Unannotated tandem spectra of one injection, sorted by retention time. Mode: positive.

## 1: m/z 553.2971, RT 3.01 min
117.086:13 120.062:10 127.088:19 155.084:22 156.088:10 169.135:10 170.985:10 171.111:27 173.089:26 191.117:12 193.101:10 213.125:12 224.895:10 228.150:10 229.118:10 229.160:14 243.963:10 244.131:11 268.158:10 274.129:10 281.131:10 286.138:61 297.154:12 301.113:10 325.162:15 326.147:10 335.146:10 341.174:15 381.189:11 383.191:100 383.249:22 409.103:10 438.233:13 441.220:14 512.271:10 553.297:15

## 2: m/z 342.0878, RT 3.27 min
90.902:13 92.121:8 110.071:10 119.083:9 120.081:11 131.063:9 171.032:12 181.081:11 196.023:10 207.077:9 210.100:10 211.084:9 222.039:11 222.125:9 225.058:23 250.046:12 251.047:55 251.081:19 252.055:9 253.054:11 253.807:9 254.083:11 255.075:9 261.147:8 266.072:100 267.074:19 268.073:10 270.030:10 293.146:9 295.195:9 297.068:12 310.066:52 311.067:10 311.098:10 312.062:10 329.079:10

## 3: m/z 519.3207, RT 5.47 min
115.036:12 118.858:8 128.951:11 132.985:11 133.065:11 134.998:10 149.178:5 155.008:6 159.064:6 160.071:7 163.060:11 175.036:5 202.115:8 224.952:5 230.142:12 233.123:8 238.938:9 260.162:100 260.197:12 261.164:32 296.813:7 298.803:5 308.761:6 310.976:5 313.178:7 321.036:7 331.221:7 337.915:9 346.358:7 351.031:5 353.871:6 404.184:6 409.167:6 469.185:5 483.158:8 501.137:5

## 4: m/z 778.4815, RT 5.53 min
102.049:7 155.080:13 161.016:8 173.082:9 206.086:8 217.108:9 233.074:7 233.117:8 242.150:9 242.968:7 260.165:100 261.168:19 290.152:8 298.192:8 307.087:8 364.762:10 373.178:8 374.015:10 378.821:9 391.339:7 408.043:8 412.847:7 432.699:12 474.983:8 520.334:10 538.469:7 542.657:7 560.265:7 574.985:10 587.990:9 618.885:7 622.892:7 624.203:10 718.721:7 735.985:8 742.747:7

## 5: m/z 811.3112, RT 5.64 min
147.001:7 184.071:11 233.195:9 246.931:8 261.096:8 264.923:9 274.949:9 306.098:8 318.207:9 330.379:8 359.903:9 409.164:7 412.181:8 425.136:100 426.140:44 427.139:24 428.150:13 450.869:8 458.133:8 463.699:8 469.186:9 485.091:9 487.858:8 495.112:7 507.118:9 509.067:9 538.150:8 570.859:11 645.176:8 656.990:9 662.274:9 694.021:9 698.028:9 704.783:9 709.949:8 748.979:7

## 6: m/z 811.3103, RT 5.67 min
184.074:10 201.043:10 206.911:9 208.005:12 245.098:8 284.193:7 300.038:11 301.000:12 316.041:7 371.858:7 374.731:7 409.165:18 409.196:8 421.373:11 424.935:8 425.134:100 425.201:9 426.137:33 427.139:14 428.862:8 450.275:9 460.865:9 486.073:8 515.276:8 526.100:7 526.729:9 594.409:7 596.777:12 618.761:7 628.990:8 647.188:11 651.778:7 692.834:8 711.900:10 804.751:7 808.409:7

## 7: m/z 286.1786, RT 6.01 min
65.061:11 116.049:14 130.028:14 130.062:18 131.066:14 136.927:12 146.053:12 147.064:12 156.078:12 158.058:72 159.064:38 160.043:13 160.071:22 161.071:12 162.055:21 172.074:36 174.058:14 175.063:15 176.068:16 177.078:12 183.067:18 184.073:100 186.086:11 188.067:14 196.072:25 197.080:11 198.088:76 202.084:12 210.089:27 212.105:16 213.113:11 216.918:12 225.107:11 226.120:12 269.260:11 286.182:40

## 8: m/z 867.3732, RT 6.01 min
186.023:11 191.128:7 217.962:9 245.983:12 333.370:8 341.293:7 375.347:8 424.738:11 427.237:7 437.198:8 438.192:9 439.211:10 441.949:8 450.144:7 450.368:9 453.059:8 453.167:100 453.271:7 454.173:42 455.171:47 455.287:9 456.867:9 457.202:11 457.543:10 495.064:8 519.011:11 619.112:7 634.827:10 656.899:9 657.709:7 712.123:8 737.091:9 748.251:10 768.187:8 810.632:9 833.786:8

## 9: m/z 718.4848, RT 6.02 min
142.975:11 161.016:10 162.021:13 185.078:11 201.779:13 239.243:11 256.262:10 257.265:9 258.951:9 288.249:12 302.941:11 304.286:100 305.287:28 307.115:9 312.218:11 334.915:9 337.273:9 360.043:9 421.214:11 429.055:12 437.198:21 437.276:10 437.771:9 438.203:10 460.754:12 464.766:13 502.853:11 510.841:11 514.086:9 529.736:9 575.508:10 577.512:39 578.516:20 579.537:9 660.301:10 715.368:10

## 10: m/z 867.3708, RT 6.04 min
167.173:3 175.128:3 193.797:3 224.958:2 271.031:3 287.008:2 339.250:2 358.938:3 407.327:2 437.197:6 438.198:2 452.280:2 453.166:100 453.226:3 454.170:22 454.295:2 455.166:14 455.225:2 482.917:2 494.966:3 546.232:2 553.107:2 605.540:2 609.720:2 622.762:2 691.065:3 715.154:2 793.992:2 865.246:2

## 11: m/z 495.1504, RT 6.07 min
90.975:6 98.970:11 102.085:6 119.086:11 133.104:11 176.063:9 180.031:11 216.894:8 219.066:8 249.029:9 256.850:7 259.092:4 290.863:9 300.227:4 302.004:8 305.048:8 312.253:9 329.198:5 339.283:4 340.838:7 350.019:7 410.310:9 423.129:7 436.258:11 437.191:100 437.454:8 438.194:45 439.204:8

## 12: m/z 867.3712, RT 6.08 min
437.190:5 438.194:4 453.166:100 454.168:27 455.163:14 456.165:3

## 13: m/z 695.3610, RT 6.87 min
80.952:8 104.992:9 105.045:6 168.066:9 177.013:11 184.074:8 188.084:6 191.024:9 230.040:6 233.193:9 251.049:14 252.050:9 266.254:7 267.027:9 318.215:7 333.124:6 339.284:8 379.212:8 385.248:7 386.244:7 491.325:8 511.407:6 516.464:6 518.209:10 524.027:8 525.228:100 525.334:8 525.580:7 526.229:54 526.725:10 527.227:20 551.494:12 553.505:13 566.276:8 635.022:9 695.359:20

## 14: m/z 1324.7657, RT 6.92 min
147.062:3 154.126:3 164.092:3 171.132:4 172.136:3 189.150:4 190.153:7 252.760:4 277.109:4 293.120:6 294.138:3 329.051:4 339.276:3 342.275:3 359.279:11 360.281:15 361.280:10 467.779:3 506.316:3 522.363:5 544.327:3 651.387:3 653.408:3 654.501:3 668.417:3 669.422:5 670.429:4 672.443:3 673.375:100 674.088:3 674.379:43 674.480:5 675.386:12 676.380:4 726.529:3 896.135:3

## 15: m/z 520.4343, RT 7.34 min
95.099:10 123.113:9 124.995:9 135.135:19 149.018:9 151.079:6 153.128:20 155.004:9 162.982:10 166.059:8 171.059:8 171.138:17 178.095:15 184.072:31 233.178:5 238.149:6 239.089:6 242.282:100 242.903:4 243.286:18 265.227:6 295.982:9 301.151:9 308.967:9 317.928:6 324.899:4 336.857:10 344.961:7 359.274:7 364.272:4 461.228:6 462.147:7

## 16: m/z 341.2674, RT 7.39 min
81.058:10 82.067:11 91.050:11 96.077:16 97.102:15 99.079:9 109.085:9 119.084:15 144.991:9 173.092:12 182.185:9 192.168:9 213.125:8 223.101:16 237.232:10 246.991:11 252.264:21 253.893:6 264.266:100 264.304:7 265.269:39 266.279:11 267.069:8 282.279:8 293.211:6

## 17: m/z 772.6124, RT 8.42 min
56.995:14 120.961:9 146.987:11 162.046:9 163.146:12 164.003:9 176.993:10 184.071:100 195.001:16 246.928:10 247.244:9 252.260:9 265.156:16 286.184:13 298.027:10 313.276:10 332.065:9 373.212:11 422.328:12 423.248:9 526.341:11 574.551:16 575.552:9 577.513:13 577.555:12 578.524:11 579.519:11 587.530:9 599.489:10 599.533:12 619.785:11 630.626:10 631.567:9 632.619:10 634.556:12 735.644:10

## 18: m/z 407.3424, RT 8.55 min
109.102:16 114.091:15 124.995:10 127.073:11 133.083:9 151.096:11 165.064:12 183.966:16 184.071:49 185.076:12 189.102:9 195.122:19 195.151:14 196.118:8 203.180:11 223.074:13 264.266:11 265.269:11 274.034:13 278.093:7 285.273:10 306.202:9 320.200:9 321.140:9 337.203:11 337.247:10 360.216:11 374.365:14 377.325:9 378.330:11 382.405:10 389.089:11 389.336:9 391.337:15 405.292:12 407.339:100

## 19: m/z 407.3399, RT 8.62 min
81.068:6 154.124:3 171.876:3 182.084:9 182.905:5 183.085:4 184.068:13 185.086:4 195.087:4 196.095:3 206.080:5 207.126:3 207.939:3 229.100:4 232.219:4 256.835:3 262.254:2 264.268:12 265.185:5 265.259:3 266.284:5 270.966:5 298.103:4 307.962:4 350.909:5 359.319:4 367.234:6 374.431:3 377.909:2 407.341:100

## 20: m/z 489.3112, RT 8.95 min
94.063:14 95.082:14 120.079:12 124.993:8 133.083:8 139.094:13 143.068:12 163.076:11 175.139:13 184.071:14 186.911:11 201.046:8 201.097:14 210.186:19 213.965:12 217.123:11 220.039:9 252.268:11 261.221:12 265.078:12 269.267:12 287.130:13 293.001:11 307.110:17 325.121:8 327.822:9 363.173:20 364.174:10 379.263:11 394.401:11 407.364:9 419.230:13 446.390:10 453.330:8 486.371:10 489.310:100

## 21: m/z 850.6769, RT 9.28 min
87.042:14 142.024:16 157.125:13 175.131:12 182.024:13 184.072:100 185.084:17 206.795:12 254.046:16 256.087:14 264.264:12 267.157:12 274.117:12 274.901:13 279.229:12 311.348:17 395.322:13 491.330:13 577.520:12 577.592:16 578.530:13 591.530:15 661.616:13 662.628:30 663.632:13 671.640:12 688.660:12 726.557:13 762.501:22 784.588:19 792.579:20 793.483:18 794.597:18 795.599:21 829.425:13 850.672:45

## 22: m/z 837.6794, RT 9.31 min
117.088:14 120.963:13 163.144:12 164.008:12 177.069:14 184.071:100 185.078:35 186.069:14 208.020:13 242.283:21 244.843:15 260.922:13 261.167:17 283.016:17 305.981:16 340.291:16 374.973:14 447.348:13 455.151:14 498.160:13 507.159:12 513.261:16 545.247:12 577.504:24 593.464:14 607.244:12 618.526:16 662.622:12 776.513:16 776.590:31 779.484:13 779.610:15 780.596:14 780.660:14 804.406:14 835.646:19

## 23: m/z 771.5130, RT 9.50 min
97.098:11 110.071:8 111.077:8 111.115:11 121.123:12 129.915:10 146.068:9 147.115:8 184.071:100 195.003:52 196.010:21 217.070:9 234.138:8 247.232:8 264.271:10 266.264:8 287.177:8 328.330:12 339.292:8 341.242:8 350.261:8 402.751:8 435.287:8 489.260:13 493.309:10 507.256:8 515.348:10 577.511:13 578.519:27 592.556:10 631.467:14 661.606:8 678.446:8 709.255:11 769.647:8 771.517:18

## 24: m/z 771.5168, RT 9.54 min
107.087:6 113.097:10 133.019:6 133.104:6 146.997:7 165.918:6 169.080:8 184.072:100 185.075:7 195.001:48 196.022:8 239.238:7 264.280:9 265.260:7 282.276:8 310.240:9 313.272:9 339.287:10 394.235:7 415.254:7 439.378:10 467.371:13 564.569:6 567.374:7 577.519:14 578.513:12 579.535:17 618.524:7 626.536:8 627.531:13 631.563:9 633.571:7 640.479:8 680.473:7 768.611:7 771.510:16

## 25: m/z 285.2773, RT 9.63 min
55.898:10 67.063:9 91.052:14 107.082:12 111.087:10 118.064:16 120.053:12 128.829:10 131.068:10 132.039:12 142.066:9 145.103:10 146.057:26 147.067:17 160.086:9 174.057:13 174.088:10 175.060:100 176.063:11 183.066:15 186.054:77 188.069:35 188.128:13 189.113:9 198.769:13 200.071:10 202.084:17 213.076:8 213.111:12 214.087:12 223.128:14 226.080:15 228.126:10 240.088:10 258.149:12 269.165:11

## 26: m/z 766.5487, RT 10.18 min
87.042:14 108.041:11 120.976:15 124.995:12 130.064:15 155.115:12 184.072:100 185.985:13 191.997:14 195.100:13 205.051:12 226.022:12 239.229:15 255.152:14 265.257:12 307.260:12 319.208:12 341.300:13 380.254:14 399.239:15 467.364:24 477.259:12 495.401:14 577.518:27 578.523:28 605.552:19 621.498:11 623.493:16 626.522:14 643.531:14 720.486:20 723.483:15 762.500:15 762.603:22 763.505:16 764.502:13

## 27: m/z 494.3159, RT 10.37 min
46.932:12 49.048:13 86.091:9 131.100:13 147.117:11 148.117:10 175.030:10 177.003:15 178.161:12 212.235:15 230.019:11 249.876:12 253.041:100 253.079:9 254.051:19 254.086:15 267.296:9 268.293:11 271.049:10 283.270:10 307.111:10 309.101:96 310.105:25 311.120:10 327.125:16 328.117:11 362.366:14 365.167:50 366.164:41 383.187:12 384.175:12 421.235:22 433.321:13 447.171:13 478.494:10 492.462:14

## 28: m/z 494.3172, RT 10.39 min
113.080:10 116.066:11 147.113:15 161.141:16 162.162:16 184.918:9 209.125:10 214.989:11 229.199:14 230.067:11 253.039:100 254.040:13 262.108:10 263.330:12 283.265:9 295.944:17 301.213:13 306.035:12 307.110:10 309.106:66 309.154:11 310.103:21 327.113:11 332.108:14 365.164:72 365.380:10 366.171:35 367.165:9 383.175:13 387.154:10 397.370:12 433.327:12 452.314:11 456.314:20 492.452:12 492.501:10

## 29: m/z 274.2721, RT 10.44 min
58.970:11 80.049:20 104.051:10 107.961:13 108.039:14 115.978:12 118.068:17 121.099:15 133.051:9 136.054:14 146.059:16 147.066:27 148.086:12 149.067:7 156.080:11 158.073:11 161.041:13 174.055:25 174.077:14 174.101:11 175.061:100 178.047:10 186.058:28 186.083:15 188.069:25 189.075:25 196.074:9 202.088:30 202.127:11 203.103:13 215.162:9 221.122:12 230.139:14 258.108:8 272.171:7 272.204:12

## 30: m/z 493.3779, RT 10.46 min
85.063:22 147.047:17 172.860:14 177.092:13 184.889:14 209.159:17 220.156:14 253.045:14 254.040:26 255.054:13 277.169:12 278.800:18 303.090:16 309.103:56 310.107:13 318.797:12 325.056:12 337.799:12 354.384:19 365.166:49 366.170:16 383.389:14 397.371:16 403.861:14 405.324:78 405.403:16 406.328:24 433.322:100 434.323:32 434.357:21 435.323:16 451.328:31 452.334:32 454.324:14 455.330:13 493.371:13

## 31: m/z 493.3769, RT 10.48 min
106.967:7 126.031:10 132.094:12 143.070:10 148.124:9 164.031:7 182.088:7 218.913:9 253.038:11 253.083:7 268.295:8 278.882:9 284.796:8 288.073:8 309.101:22 310.103:8 314.936:8 335.151:7 363.790:8 365.167:22 365.361:9 366.174:14 405.325:100 406.326:12 407.333:8 415.270:7 426.793:9 433.318:59 449.701:13 451.330:36 452.324:16 453.414:15 454.299:7 454.329:8 476.239:7 493.374:24

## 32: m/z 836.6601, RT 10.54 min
58.932:14 87.042:11 88.044:12 115.074:14 117.087:13 132.964:13 133.085:11 148.933:12 159.132:13 164.013:12 175.130:22 184.073:35 185.074:12 191.029:12 204.153:17 207.997:11 216.922:14 231.172:13 233.171:13 234.174:14 261.165:24 290.264:14 299.739:13 349.264:12 353.830:11 407.308:15 491.051:13 591.530:16 636.570:12 671.618:16 673.360:14 776.527:11 780.586:22 780.623:14 833.634:13 836.656:100

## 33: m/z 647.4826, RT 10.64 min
72.012:8 113.104:10 153.160:8 184.970:8 191.103:9 199.136:10 209.121:11 216.917:9 263.026:13 264.266:100 265.255:12 265.264:10 265.307:8 275.196:8 282.276:11 283.278:13 306.160:8 313.272:7 314.268:10 315.267:7 335.216:8 342.300:8 364.321:8 370.360:9 431.347:9 547.385:9 561.332:9 587.565:9 610.269:9 613.598:8 632.618:8 644.514:8 644.598:36 645.470:40 645.598:23 647.480:42

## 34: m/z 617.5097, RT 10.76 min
87.042:22 133.084:11 149.128:8 203.126:9 221.120:8 226.126:11 233.145:12 237.236:9 240.999:15 251.287:11 255.208:11 264.268:18 265.273:12 279.179:8 291.204:13 301.214:12 315.283:10 333.317:13 335.258:9 340.351:8 341.290:12 362.299:8 378.207:11 381.322:8 389.294:9 408.996:9 449.399:9 456.536:14 461.362:9 490.295:8 559.517:18 579.509:8 615.453:9 615.494:16 615.582:100 617.501:20

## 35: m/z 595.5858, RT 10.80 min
88.072:8 117.973:9 133.081:9 138.951:9 158.105:7 160.121:9 164.113:7 169.119:9 178.113:8 184.894:8 231.123:7 233.016:7 243.234:9 258.248:7 261.256:7 268.303:7 282.301:10 282.308:6 283.168:9 283.265:8 296.272:8 309.323:11 310.309:100 310.362:7 311.312:31 312.315:8 313.318:8 327.333:11 328.341:8 371.227:10 408.986:10 437.180:7 482.528:8 502.219:9 539.576:7 593.601:8

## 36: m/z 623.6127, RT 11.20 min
95.083:9 131.036:11 135.115:9 147.119:14 154.125:10 196.859:10 201.186:10 209.038:9 209.095:8 216.917:9 233.022:9 238.243:10 246.228:8 252.262:15 253.265:9 264.097:9 264.265:100 265.273:11 282.277:8 283.287:10 309.221:8 310.313:9 311.295:20 312.256:9 312.330:10 313.275:10 324.314:9 339.293:10 340.356:17 353.265:9 359.072:11 397.294:10 408.334:10 577.087:9 605.597:24 621.556:9

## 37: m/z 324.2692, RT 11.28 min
90.976:17 99.008:13 100.017:11 113.017:12 117.072:15 121.103:16 135.095:11 161.093:5 186.213:12 189.097:8 196.082:10 197.110:12 221.113:10 254.222:14 285.145:11 322.177:7 324.268:100

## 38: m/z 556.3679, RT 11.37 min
70.017:69 80.955:51 87.040:61 89.064:78 100.075:84 117.085:63 123.117:100 133.085:68 143.082:48 145.086:53 146.096:84 155.001:59 183.179:77 185.113:53 217.079:50 225.038:48 226.948:60 247.234:57 254.251:47 255.293:71 265.275:56 271.263:61 277.165:49 282.282:48 283.165:71 297.289:66 298.279:61 309.288:48 311.288:56 324.053:58 327.199:58 451.503:47 516.233:54 553.832:62 554.431:48 554.562:50

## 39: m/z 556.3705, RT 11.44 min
87.043:43 150.056:45 153.089:27 153.109:28 175.107:29 220.954:30 226.951:63 240.881:43 242.265:29 250.292:37 253.276:28 271.119:31 271.273:28 280.261:54 283.266:32 285.005:31 305.052:38 323.356:28 327.200:42 353.095:31 353.266:30 355.190:26 365.351:28 373.101:32 407.136:29 450.372:38 466.525:30 485.298:28 485.363:36 486.994:28 495.250:30 510.581:28 513.415:33 553.613:38 554.375:49 554.557:100

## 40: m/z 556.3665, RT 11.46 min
87.042:45 97.098:50 115.070:42 117.053:30 131.086:43 137.113:45 191.898:32 203.123:34 208.028:29 239.143:47 253.260:32 263.233:38 270.184:38 281.298:43 286.833:30 298.312:50 299.057:33 301.227:37 322.350:100 323.352:33 327.192:41 341.032:29 357.057:29 382.365:32 393.169:40 398.942:32 417.355:41 452.398:38 458.393:33 466.507:38 473.363:32 507.490:32 513.397:82 531.466:38 535.148:34 554.567:31

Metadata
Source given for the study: Homo sapiens
Instrument: maXis
Preparation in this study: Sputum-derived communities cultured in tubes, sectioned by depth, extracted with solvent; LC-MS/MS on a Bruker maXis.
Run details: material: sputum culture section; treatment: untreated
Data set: 3D WinCF Tubes
Tags: cystic fibrosis
